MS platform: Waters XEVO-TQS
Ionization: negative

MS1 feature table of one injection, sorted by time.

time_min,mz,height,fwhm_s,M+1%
6.26,206.207,8.1e6,113,-
6.26,294.873,7.3e6,61,-
6.26,207.808,6.1e6,113,-
6.26,294.233,5.0e6,45,-
6.26,296.922,4.8e6,69,-
6.26,301.787,3.9e6,129,-
6.26,296.602,3.8e6,97,-
6.26,61.707,3.4e6,108,-
6.26,207.232,3.2e6,37,-
6.26,207.296,3.1e6,100,-
6.26,296.154,2.9e6,18,-
6.26,127.845,2.7e6,37,-
6.26,296.346,2.5e6,90,-
6.26,392.689,2.4e6,24,-
6.26,296.282,2.3e6,34,-
6.26,221.700,2.3e6,58,-
6.26,304.092,2.3e6,63,-
6.26,477.955,2.2e6,34,-
6.26,150.573,2.1e6,34,-
6.26,301.211,2.1e6,26,-
6.26,179.447,2.1e6,18,-
6.30,207.616,4.6e6,34,-
6.30,62.155,3.5e6,105,-
6.30,283.926,2.5e6,24,-
6.30,175.029,2.3e6,47,-
6.30,477.827,2.3e6,16,-
6.30,284.054,2.3e6,34,-
6.30,174.709,2.2e6,34,-
6.30,128.101,2.1e6,29,-
6.30,403.188,1.6e6,21,-
6.30,126.244,1.5e6,11,-
6.30,136.872,1.2e6,13,-
6.34,311.262,5.2e6,42,-
6.34,303.195,3.4e6,142,-
6.34,297.050,3.2e6,116,-
6.34,301.531,3.1e6,134,-
6.34,311.518,1.9e6,55,-
6.34,95.128,1.9e6,53,-
6.34,146.859,1.5e6,13,-
6.39,292.505,4.9e6,61,-
6.39,294.169,3.5e6,97,-
6.39,292.441,3.3e6,108,-
6.39,449.725,2.8e6,50,-
6.39,172.852,2.8e6,34,-
6.39,225.541,2.1e6,58,-
6.39,94.808,2.1e6,29,-
6.39,394.162,1.8e6,34,-
6.39,292.184,1.7e6,26,-
6.39,255.822,1.5e6,40,-
6.43,292.633,7.9e6,26,-
6.43,293.017,4.8e6,87,-
6.43,292.953,4.4e6,18,-
6.43,283.798,2.7e6,29,-
6.43,283.990,2.5e6,63,-
6.43,298.842,2.1e6,18,-
6.43,478.147,1.9e6,18,-
6.43,61.451,1.6e6,29,-
6.47,61.835,5.2e6,18,-
6.47,61.963,4.2e6,53,-
6.47,292.312,3.8e6,84,-
6.47,211.009,2.0e6,21,-
6.47,297.242,1.9e6,66,-
6.47,172.916,1.8e6,47,-
6.47,284.438,1.8e6,18,-
6.47,296.218,1.7e6,29,-
6.47,118.945,1.4e6,21,-
6.52,292.697,3.9e6,71,-
6.52,94.616,2.8e6,32,-
6.52,206.335,2.6e6,29,-
6.52,205.183,2.3e6,18,-
6.56,218.051,3.6e6,16,-
6.56,61.643,3.4e6,92,-
6.56,218.179,3.3e6,16,-
6.56,297.178,2.8e6,55,-
6.56,204.351,2.5e6,13,-
6.56,218.115,2.1e6,13,-
6.56,217.795,2.0e6,24,-
6.56,478.531,1.5e6,29,-
6.61,62.091,5.2e6,26,-
6.61,217.987,4.9e6,16,-
6.61,61.899,4.2e6,53,-
6.61,217.731,3.8e6,16,-
6.61,94.872,3.6e6,18,-
6.61,164.529,3.1e6,24,-
6.61,283.862,2.8e6,37,-
6.61,175.093,2.8e6,61,-
6.61,218.307,2.7e6,24,-
6.61,284.118,2.7e6,13,-
6.61,217.667,2.5e6,24,-
6.61,338.661,2.3e6,105,-
6.61,95.000,2.2e6,45,-
6.61,174.901,1.7e6,24,-
6.61,297.370,1.7e6,18,-
6.61,94.744,1.5e6,11,-
6.65,325.473,3.9e6,37,-
6.65,256.142,2.3e6,55,-
6.65,95.192,1.9e6,53,-
6.69,207.680,6.3e6,90,-
6.69,165.298,1.8e6,24,-
6.78,213.121,7.0e6,40,-
6.78,301.211,3.0e6,42,-
6.78,310.109,2.7e6,26,-
6.78,311.454,2.2e6,18,-
6.83,99.290,1.1e7,11,-
6.83,257.487,9.3e6,11,-
6.83,98.458,8.5e6,13,-
6.83,310.685,7.5e6,32,-
6.83,310.557,6.4e6,26,-
6.83,310.749,6.3e6,37,-
6.83,310.813,6.2e6,37,-
6.83,314.462,6.2e6,26,-
6.83,257.999,5.8e6,21,-
6.83,257.615,5.7e6,8,-
6.83,257.743,5.7e6,21,-
6.83,314.847,5.4e6,34,-
6.83,214.274,5.0e6,32,-
6.83,303.644,4.8e6,66,-
6.83,257.679,4.7e6,11,-
6.83,258.255,4.6e6,18,-
6.83,311.070,4.6e6,50,-
6.83,116.320,4.6e6,26,-
6.83,99.354,4.5e6,21,-
6.83,310.365,4.4e6,26,-
6.83,390.641,4.3e6,18,-
6.83,256.334,4.3e6,34,-
6.83,118.625,4.0e6,26,-
6.83,119.201,3.8e6,34,-
6.83,118.689,3.7e6,24,-
6.83,119.073,3.6e6,24,-
6.83,305.628,3.5e6,129,-
6.83,119.137,3.2e6,37,-
6.83,310.173,3.2e6,26,-
6.83,301.595,3.1e6,158,-
6.83,339.429,2.6e6,126,-
6.83,325.537,2.5e6,13,-
6.83,126.244,2.4e6,47,-
6.83,132.902,2.2e6,53,-
6.83,392.945,1.4e6,13,-
6.87,214.914,1.2e7,47,-
6.87,117.601,1.1e7,24,-
6.87,223.813,1.0e7,24,-
6.87,214.466,1.0e7,40,-
6.87,212.929,9.8e6,37,-
6.87,223.877,9.6e6,32,-
6.87,223.685,9.5e6,24,-
6.87,223.749,9.0e6,32,-
6.87,223.557,8.8e6,13,-
6.87,223.621,8.6e6,13,-
6.87,223.429,8.3e6,11,-
6.87,272.851,8.3e6,21,-
6.87,224.005,7.8e6,29,-
6.87,225.989,7.4e6,16,-
6.87,223.365,7.3e6,13,-
6.87,224.069,7.2e6,18,-
6.87,312.542,7.1e6,18,-
6.87,312.478,7.1e6,32,-
6.87,221.956,7.0e6,13,-
6.87,272.595,6.8e6,11,-
6.87,312.798,6.7e6,26,-
6.87,221.892,6.7e6,21,-
6.87,312.414,6.6e6,32,-
6.87,221.764,6.5e6,13,-
6.87,221.444,6.4e6,21,-
6.87,225.669,6.4e6,21,-
6.87,225.413,6.3e6,26,-
6.87,223.301,6.2e6,32,-
6.87,225.925,6.2e6,24,-
6.87,310.941,6.2e6,76,-
6.87,310.621,6.1e6,37,-
6.87,221.828,6.0e6,16,-
6.87,273.043,6.0e6,11,-
6.87,314.334,6.0e6,29,-
6.87,225.541,5.9e6,13,-
6.87,118.369,5.8e6,21,-
6.87,273.171,5.7e6,21,-
6.87,314.718,5.7e6,26,-
6.87,257.871,5.7e6,11,-
6.87,390.577,5.6e6,18,-
6.87,314.782,5.5e6,16,-
6.87,273.107,5.5e6,11,-
6.87,257.935,5.4e6,18,-
6.87,225.605,5.4e6,29,-
6.87,390.833,5.4e6,24,-
6.87,221.700,5.4e6,24,-
6.87,221.508,5.3e6,26,-
6.87,312.862,5.3e6,34,-
6.87,311.133,5.2e6,90,-
6.87,272.403,5.0e6,21,-
6.87,312.990,5.0e6,32,-
6.87,257.807,4.8e6,21,-
6.87,390.769,4.7e6,24,-
6.87,258.063,4.7e6,21,-
6.87,224.133,4.6e6,21,-
6.87,305.884,4.6e6,21,-
6.87,390.513,4.5e6,21,-
6.87,303.387,4.5e6,58,-
6.87,221.316,4.4e6,26,-
6.87,390.961,4.3e6,21,-
6.87,221.380,4.3e6,21,-
6.87,223.237,4.2e6,32,-
6.87,278.741,4.2e6,21,-
6.87,119.009,4.1e6,21,-
6.87,310.493,4.1e6,29,-
6.87,273.299,4.0e6,18,-
6.87,278.933,3.8e6,21,-
6.87,316.383,3.6e6,29,-
6.87,391.217,3.4e6,16,-
6.87,74.064,3.2e6,18,-
6.87,73.808,3.0e6,21,-
6.87,305.948,3.0e6,69,-
6.87,312.030,2.7e6,34,-
6.87,324.513,2.6e6,21,-
6.87,316.703,2.6e6,42,-
6.87,316.511,2.6e6,29,-
6.87,305.116,1.8e6,47,-
6.87,306.076,1.6e6,13,-
6.91,212.737,1.0e7,63,-
6.91,212.609,9.2e6,37,-
6.91,214.402,8.9e6,29,-
6.91,312.350,8.1e6,16,-
6.91,215.170,7.0e6,32,-
6.91,312.734,6.7e6,26,-
6.91,312.670,6.6e6,26,-
6.91,312.606,6.4e6,32,-
6.91,312.222,6.0e6,32,-
6.91,222.020,5.7e6,21,-
6.91,312.926,5.7e6,29,-
6.91,72.399,5.6e6,21,-
6.91,303.516,5.5e6,71,-
6.91,303.579,5.3e6,32,-
6.91,314.526,5.0e6,29,-
6.91,312.158,4.8e6,40,-
6.91,314.206,4.1e6,40,-
6.91,313.054,3.7e6,45,-
6.91,278.677,3.2e6,18,-
6.91,314.975,3.2e6,47,-
6.91,214.210,2.9e6,108,-
6.91,316.767,2.7e6,29,-
6.91,316.447,2.6e6,26,-
6.91,221.252,2.6e6,32,-
6.91,213.249,2.6e6,24,-
6.91,138.921,2.5e6,24,-
6.91,225.285,2.5e6,40,-
6.96,212.865,1.1e7,32,-
6.96,212.993,1.1e7,34,-
6.96,124.131,6.6e6,40,-
6.96,212.289,5.8e6,32,-
6.96,279.253,2.8e6,18,-
6.96,316.895,2.2e6,18,-
6.96,134.823,2.1e6,34,-
7.00,147.244,1.2e7,8,-
7.00,212.801,1.2e7,34,-
7.00,215.106,1.0e7,34,-
7.00,212.673,1.0e7,58,-
7.00,212.353,6.2e6,37,-
7.00,215.234,4.5e6,37,-
7.00,125.348,2.1e6,71,-
7.00,139.049,1.9e6,21,-
7.05,118.305,1.1e7,24,-
7.05,272.787,9.6e6,11,-
7.05,117.537,9.6e6,26,-
7.05,212.417,9.5e6,29,-
7.05,272.979,8.9e6,11,-
7.05,214.338,8.6e6,32,-
7.05,272.531,7.7e6,21,-
7.05,257.551,7.2e6,21,-
7.05,314.590,6.5e6,26,-
7.05,312.286,6.1e6,32,-
7.05,314.654,5.9e6,32,-
7.05,390.705,5.2e6,16,-
7.05,221.572,5.1e6,32,-
7.05,303.772,4.8e6,42,-
7.05,118.753,4.7e6,32,-
7.05,314.398,4.7e6,32,-
7.05,305.564,4.4e6,53,-
7.05,118.817,4.2e6,21,-
7.05,119.265,4.0e6,21,-
7.05,316.575,3.9e6,21,-
7.05,314.270,3.9e6,40,-
7.05,216.322,3.8e6,40,-
7.05,73.936,3.8e6,18,-
7.05,258.319,3.6e6,18,-
7.05,304.028,3.6e6,34,-
7.05,305.756,3.5e6,71,-
7.05,312.094,3.5e6,32,-
7.05,317.023,3.0e6,16,-
7.05,278.421,2.9e6,18,-
7.05,74.192,2.7e6,21,-
7.05,98.394,2.6e6,18,-
7.05,301.275,2.5e6,119,-
7.05,216.258,2.5e6,50,-
7.05,279.317,2.5e6,16,-
7.05,118.497,2.4e6,18,-
7.05,310.301,2.3e6,21,-
7.05,390.321,2.1e6,18,-
7.09,214.530,1.1e7,34,-
7.09,272.723,9.3e6,11,-
7.09,212.481,9.0e6,32,-
7.09,212.545,8.7e6,29,-
7.09,223.493,7.7e6,13,-
7.09,272.915,7.0e6,8,-
7.09,272.659,6.6e6,21,-
7.09,310.877,6.0e6,40,-
7.09,118.881,5.3e6,26,-
7.09,303.708,5.3e6,74,-
7.09,303.259,5.2e6,37,-
7.09,303.900,5.0e6,58,-
7.09,258.127,5.0e6,21,-
7.09,303.323,5.0e6,53,-
7.09,221.636,4.9e6,24,-
7.09,310.429,4.8e6,26,-
7.09,273.235,4.8e6,21,-
7.09,301.403,4.2e6,21,-
7.09,303.964,4.1e6,37,-
7.09,314.910,3.9e6,37,-
7.09,315.039,3.7e6,32,-
7.09,314.142,3.6e6,32,-
7.09,316.831,3.4e6,42,-
7.09,278.869,3.4e6,21,-
7.09,278.997,3.3e6,21,-
7.09,278.613,3.2e6,21,-
7.09,302.043,3.2e6,29,-
7.09,279.125,3.0e6,21,-
7.09,303.131,2.5e6,29,-
7.09,118.433,2.3e6,21,-
7.09,315.103,2.1e6,16,-
7.13,213.057,8.6e6,45,-
7.13,213.185,4.5e6,74,-
7.13,310.237,3.2e6,32,-
7.13,127.652,3.1e6,32,-
7.13,138.728,2.9e6,21,-
7.13,301.851,2.9e6,145,-
7.13,127.781,2.6e6,13,-
7.13,338.789,2.2e6,50,-
7.13,127.845,2.2e6,55,-
7.13,138.792,2.1e6,16,-
7.13,450.237,1.9e6,21,-
7.18,145.707,1.0e7,11,-
7.18,145.643,1.0e7,13,-
7.18,146.283,9.1e6,13,-
7.18,145.579,8.4e6,11,-
7.18,147.372,6.7e6,18,-
7.18,128.933,6.0e6,16,-
7.18,208.064,3.8e6,37,-
7.18,301.467,3.3e6,53,-
7.18,283.606,3.2e6,47,-
7.18,138.857,2.5e6,24,-
7.22,146.475,1.0e7,8,-
7.22,146.411,7.1e6,16,-
7.22,140.969,4.1e6,55,-
7.22,128.037,3.0e6,42,-
7.22,305.180,3.0e6,26,-
7.22,128.101,2.7e6,18,-
7.22,293.081,1.6e6,32,-
7.27,208.000,5.0e6,45,-
7.27,207.680,3.8e6,63,-
7.27,450.173,2.4e6,29,-
7.27,450.366,2.1e6,47,-
7.31,203.390,1.2e7,63,-
7.31,205.375,1.0e7,63,-
7.31,207.616,5.4e6,34,-
7.31,207.808,4.1e6,40,-
7.31,140.713,3.3e6,37,-
7.31,165.106,2.6e6,45,-
7.31,394.482,1.9e6,26,-
7.31,140.457,1.7e6,32,-
7.31,204.671,1.3e6,18,-
7.35,114.400,1.1e7,74,-
7.35,203.326,8.1e6,63,-
7.35,114.336,5.8e6,32,-
7.35,207.872,5.5e6,26,-
7.35,141.033,4.8e6,26,-
7.35,292.441,4.7e6,16,-
7.35,292.761,4.4e6,32,-
7.35,205.247,4.2e6,29,-
7.35,204.287,4.1e6,40,-
7.35,141.161,3.5e6,45,-
7.35,282.646,3.1e6,45,-
7.35,296.346,2.3e6,18,-
7.35,394.674,2.3e6,18,-
7.35,449.853,2.0e6,18,-
7.35,94.488,1.9e6,40,-
7.35,450.045,1.8e6,21,-
7.35,172.852,1.5e6,21,-
7.35,204.799,1.4e6,18,-
7.40,133.030,8.6e6,26,-
7.40,205.311,8.5e6,45,-
7.40,294.745,5.1e6,34,-
7.40,140.905,4.5e6,37,-
7.40,206.271,4.5e6,21,-
7.40,61.835,3.5e6,42,-
7.40,140.585,3.3e6,21,-
7.40,207.488,3.2e6,32,-
7.40,294.233,2.8e6,18,-
7.40,301.979,2.6e6,16,-
7.40,296.474,2.5e6,29,-
7.40,178.998,2.4e6,47,-
7.40,294.169,2.1e6,40,-
7.40,215.298,1.9e6,21,-
7.40,284.182,1.4e6,26,-
